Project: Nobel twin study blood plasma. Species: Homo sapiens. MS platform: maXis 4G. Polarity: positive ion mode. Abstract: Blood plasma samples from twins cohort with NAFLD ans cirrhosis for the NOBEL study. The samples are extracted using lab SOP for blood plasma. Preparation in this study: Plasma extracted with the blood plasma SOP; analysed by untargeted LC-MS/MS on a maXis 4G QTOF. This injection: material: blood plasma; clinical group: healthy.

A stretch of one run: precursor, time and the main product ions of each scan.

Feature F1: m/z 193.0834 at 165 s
<mz>80.9479 83.0134 84.9562 99.0032 100.9262 102.9671 110.9767 118.0832 127.1383 134.0960 135.0448 144.9838 151.0938 163.9382 170.9811 173.0292 174.0585 176.1062 177.0316 182.0375 191.1386 193.0838</mz>
<height>21 52 10 21 31 16 30 28 26 47 30 20 23 23 22 23 26 30 25 37 55 100</height>

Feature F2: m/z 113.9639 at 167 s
<mz>79.0187 90.9473 100.9428 107.0147 113.9636</mz>
<height>13 8 19 16 100</height>

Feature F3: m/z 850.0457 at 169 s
<mz>186.0362 193.0939 292.0222 299.9129 338.9825 357.9533 382.9893 384.8889 401.1632 411.9276 462.0840 563.9722 604.3035 628.8644 634.4230 645.2814 748.4781 799.6681 807.9888 808.9803 815.0883 850.0396</mz>
<height>16 13 14 13 15 36 14 12 16 13 12 39 16 14 13 13 14 17 100 15 14 20</height>

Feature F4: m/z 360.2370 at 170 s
<mz>102.0926 121.0880 135.0461 146.1186 150.9683 154.0717 156.9415 175.0401 198.8542 199.0175 207.0707 243.1336 250.0110 259.0968 298.8823 301.0718 305.1717 306.9460 308.1930 338.1178 353.2047 360.2390</mz>
<height>22 14 18 65 12 14 16 13 21 15 15 16 21 13 18 100 15 15 15 12 16 65</height>

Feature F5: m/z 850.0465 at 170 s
<mz>228.9119 246.9205 259.9285 283.1113 368.9847 400.9846 435.0394 442.8968 444.8462 453.1542 476.4556 481.9495 543.2132 667.3095 675.9676 676.5288 744.1378 808.0010 808.9943 842.9424 847.4971 850.0468</mz>
<height>9 7 7 7 7 8 8 8 7 7 10 9 9 10 10 10 8 100 14 9 8 10</height>

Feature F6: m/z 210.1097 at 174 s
<mz>95.0479 108.0428 108.9648 118.9832 122.0575 124.1089 126.9987 131.0005 139.0575 146.0035 153.1458 154.0719 156.0080 176.8919 181.1332 183.0239 192.0707 193.0828 194.0951 194.1154 198.0202 210.1079</mz>
<height>11 8 12 9 12 8 11 11 8 6 9 11 16 6 8 8 7 7 12 9 9 100</height>

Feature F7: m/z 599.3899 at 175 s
<mz>93.0448 102.0956 128.1065 140.0693 166.1606 184.1755 188.0454 216.1167 217.0984 240.9514 298.2048 304.0769 379.4601 385.2710 404.0348 460.7773 476.2494 524.9173 582.1863 596.9942 597.2500 599.3903</mz>
<height>20 19 12 12 18 19 17 20 13 14 13 16 16 14 14 18 15 12 12 14 14 100</height>

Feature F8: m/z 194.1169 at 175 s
<mz>78.9978 97.1102 98.9851 102.0921 107.0876 119.0690 120.0171 121.0306 125.9165 130.0822 133.0607 135.0413 138.0687 153.0507 161.0574 164.9833 165.0309 172.9579 174.9905 177.1026 183.9143 194.1202</mz>
<height>14 10 11 8 12 11 13 19 11 14 11 28 7 7 14 11 11 7 12 9 9 100</height>

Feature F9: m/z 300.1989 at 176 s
<mz>81.0688 102.0920 123.1171 124.1201 135.1129 193.1395 194.1430 202.1046 206.1463 216.0824 216.1254 223.0326 235.0392 250.8527 257.0661 298.1515 300.1973</mz>
<height>5 15 29 4 5 100 5 7 8 4 11 4 4 5 4 5 83</height>

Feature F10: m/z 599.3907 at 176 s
<mz>86.0993 103.0925 193.9643 216.1272 270.8126 283.9263 303.8620 312.1915 335.0760 345.0298 367.1088 367.1786 385.2776 386.2708 413.9470 460.0858 467.3448 508.9077 524.9857 540.2129 595.5339 599.3914</mz>
<height>17 21 16 32 14 19 16 15 15 17 23 15 21 16 15 23 14 19 19 18 20 100</height>

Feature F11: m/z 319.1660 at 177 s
<mz>85.0267 89.0723 98.9842 130.0654 143.1001 144.1007 163.1461 164.0143 184.0024 193.0072 225.0412 231.0290 232.0403 239.2422 260.0988 263.0287 269.2294 272.0911 284.0295 289.1167 300.0999 319.1685</mz>
<height>37 11 8 63 7 10 9 7 6 7 6 9 8 8 13 7 8 6 9 12 7 100</height>

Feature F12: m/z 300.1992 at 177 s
<mz>99.0816 102.0902 103.0975 115.0381 115.0557 120.0820 121.0642 123.1161 158.9276 192.9383 193.1406 200.0326 202.1070 202.9882 216.1205 217.1212 225.2114 266.1451 273.8603 281.2263 283.2672 300.1978</mz>
<height>15 31 11 11 13 13 12 40 12 18 100 12 60 12 19 13 14 12 13 13 12 59</height>

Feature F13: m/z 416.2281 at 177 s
<mz>103.0432 110.0704 120.0720 123.1183 133.0827 145.0489 149.0251 162.0735 179.0694 185.1045 202.1071 211.0619 216.1168 219.1269 222.0474 224.0990 231.1283 264.0599 284.0001 314.7936 393.0297 413.1902</mz>
<height>18 65 17 100 39 21 19 21 21 17 63 23 44 20 26 24 22 20 25 19 18 26</height>

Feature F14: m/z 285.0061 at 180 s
<mz>117.0587 123.1180 143.0715 144.0452 158.0846 159.0709 169.0514 182.0169 210.9992 223.9756 224.0328 225.9695 237.0006 243.0064 243.1448 265.9825 266.9878 267.9781 268.9795 283.0099 283.1196 285.0045</mz>
<height>30 13 28 13 8 10 9 15 8 22 13 45 7 9 10 37 11 100 16 10 18 31</height>

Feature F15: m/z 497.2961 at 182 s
<mz>121.0833 123.0697 190.9242 217.1303 217.9762 220.0254 247.1685 278.9619 279.9525 288.1701 295.1441 323.1126 350.2289 357.9850 361.2712 370.0129 392.9645 440.8533 459.9287 474.3047 495.2048 497.2984</mz>
<height>23 24 26 29 26 27 24 39 25 27 32 24 62 29 30 44 26 31 32 26 26 100</height>

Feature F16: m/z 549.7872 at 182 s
<mz>86.0959 119.0202 120.0811 133.9810 175.1190 212.0993 227.1024 311.2161 386.1885 387.2458 435.1687 471.0226 489.3092 497.4667 507.9997 526.5082 526.9912 531.0993 535.0217 541.2723 545.9579 549.7924</mz>
<height>24 15 16 12 20 13 16 12 15 15 14 12 13 16 22 18 25 16 13 13 16 100</height>

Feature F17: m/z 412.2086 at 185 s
<mz>87.0511 104.1084 105.1066 132.1039 138.0747 175.1004 179.9787 184.0727 214.0044 218.9369 224.0497 224.0782 227.0567 233.0373 257.0724 272.9729 275.9942 289.0349 334.9344 357.2173 410.1147 412.2137</mz>
<height>13 34 12 14 11 17 12 57 11 12 15 11 13 11 15 11 11 12 28 11 12 100</height>

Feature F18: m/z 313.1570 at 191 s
<mz>120.0799 121.0881 131.0484 154.9930 156.0836 166.0905 177.0343 189.1803 194.9718 194.9913 215.0467 224.0435 239.0983 293.1761 313.1528</mz>
<height>100 11 4 5 6 6 6 4 5 4 5 6 5 4 12</height>

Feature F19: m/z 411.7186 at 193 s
<mz>86.0983 110.0741 120.0844 132.0773 157.1316 212.1187 216.9580 224.1149 226.1520 232.0117 240.1127 244.1667 245.1743 257.1497 258.1410 295.1494 303.0697 322.6849 338.2073 389.4382 392.2420 411.7179</mz>
<height>15 20 7 6 8 10 6 7 12 6 7 14 6 10 7 9 6 8 6 8 7 100</height>

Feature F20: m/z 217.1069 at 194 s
<mz>76.0215 79.0545 95.0149 95.0880 101.0590 111.0477 128.9437 141.0873 149.0157 155.0652 158.1502 159.0149 161.9955 172.0559 173.0774 177.0117 179.0191 192.1116 193.0036 201.0899 211.0103 212.1070</mz>
<height>59 36 41 57 88 59 28 33 36 29 55 65 31 28 100 37 34 48 29 71 42 44</height>

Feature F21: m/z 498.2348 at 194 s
<mz>120.0833 121.0830 138.0599 155.0831 166.0894 184.9033 192.8471 215.1383 219.1215 272.1213 301.9809 313.1619 328.6664 329.0593 339.1315 351.1347 399.2521 401.6970 406.6823 407.6890 425.2126 488.0182</mz>
<height>100 47 17 20 25 27 19 19 17 17 21 27 24 23 19 28 17 17 22 27 22 30</height>

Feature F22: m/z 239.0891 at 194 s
<mz>115.0549 120.0811 123.0792 129.9748 133.0661 148.9665 160.9927 165.0056 171.0141 178.0084 180.0211 183.0956 193.0461 195.0271 197.0144 197.0766 203.0596 207.0625 208.9633 213.0257 227.0125 239.0893</mz>
<height>15 22 15 16 18 14 15 14 15 23 13 12 14 14 14 18 17 16 19 20 16 100</height>

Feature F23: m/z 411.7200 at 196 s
<mz>84.0808 111.0742 116.9900 128.1122 130.0834 131.0510 156.0771 171.0368 207.0309 210.0729 211.0459 229.0775 240.0544 243.8654 257.0192 279.9253 311.1951 314.2130 326.2055 361.9993 370.9086 411.7196</mz>
<height>13 12 16 15 15 18 15 15 15 13 14 17 14 12 14 14 15 13 12 19 12 100</height>

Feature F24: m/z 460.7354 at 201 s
<mz>112.0863 113.9638 132.0818 167.1166 192.1118 193.0858 263.1386 264.1409 265.1444 277.9369 306.6644 320.6644 350.1794 358.9987 372.6822 378.1953 388.2095 396.2490 397.4335 414.2153 423.1215 424.2296</mz>
<height>7 7 9 11 11 8 100 29 9 7 7 12 8 9 6 20 10 7 7 6 7 13</height>

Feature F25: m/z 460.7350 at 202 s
<mz>84.0449 120.0824 157.1029 171.0771 237.1381 263.1017 263.1385 264.1407 268.1331 318.1482 329.6602 349.2016 369.1940 378.1931 378.6925 378.8571 460.7365</mz>
<height>4 5 13 6 5 5 100 19 5 5 5 4 4 13 5 6 19</height>

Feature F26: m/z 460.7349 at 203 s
<mz>120.0806 185.0899 195.1154 209.1391 237.1361 254.1574 263.1387 264.1456 320.6649 329.6734 330.1687 369.1866 369.6911 378.1974 396.2363 424.2315 451.7316 452.2389 460.7400</mz>
<height>12 4 5 7 5 4 100 16 6 5 4 4 8 9 4 5 4 4 18</height>

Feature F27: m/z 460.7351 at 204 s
<mz>120.0796 166.0870 185.0896 254.1652 263.1393 264.1413 320.6648 329.6706 350.1735 369.6930 378.1997 378.6993 387.2025 451.7278 460.7354</mz>
<height>8 5 5 6 100 21 5 7 8 6 14 5 4 9 19</height>

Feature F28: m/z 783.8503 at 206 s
<mz>129.1082 133.9465 167.0294 170.0599 213.0826 216.1037 218.0446 258.1664 299.1226 397.1425 490.2548 575.2679 607.8256 617.8278 618.5884 662.1011 675.6656 696.9871 730.2977 752.5933 781.4067 783.8519</mz>
<height>26 28 27 34 36 26 31 36 27 31 33 31 27 37 29 35 31 27 33 31 39 100</height>

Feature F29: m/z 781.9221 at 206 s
<mz>104.1057 120.0788 129.1030 135.0101 202.0845 213.0891 226.1162 277.0386 314.1924 355.1533 441.1164 487.6866 500.8956 542.3109 585.2830 640.0410 647.1292 693.6955 718.2633 737.9600 744.1892 750.3446</mz>
<height>49 58 100 53 85 39 49 40 39 40 45 43 52 45 42 53 48 40 47 55 41 41</height>

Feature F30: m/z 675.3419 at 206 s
<mz>84.0795 85.0838 104.0556 129.1034 153.1035 181.1012 213.0875 226.1200 292.0951 342.1811 347.2392 416.0798 416.1181 483.2834 491.7772 583.9547 628.0789 631.9769 656.2969 668.9929 669.3241 675.3404</mz>
<height>13 11 9 49 9 11 12 30 10 9 9 9 11 9 10 11 10 17 10 13 13 100</height>
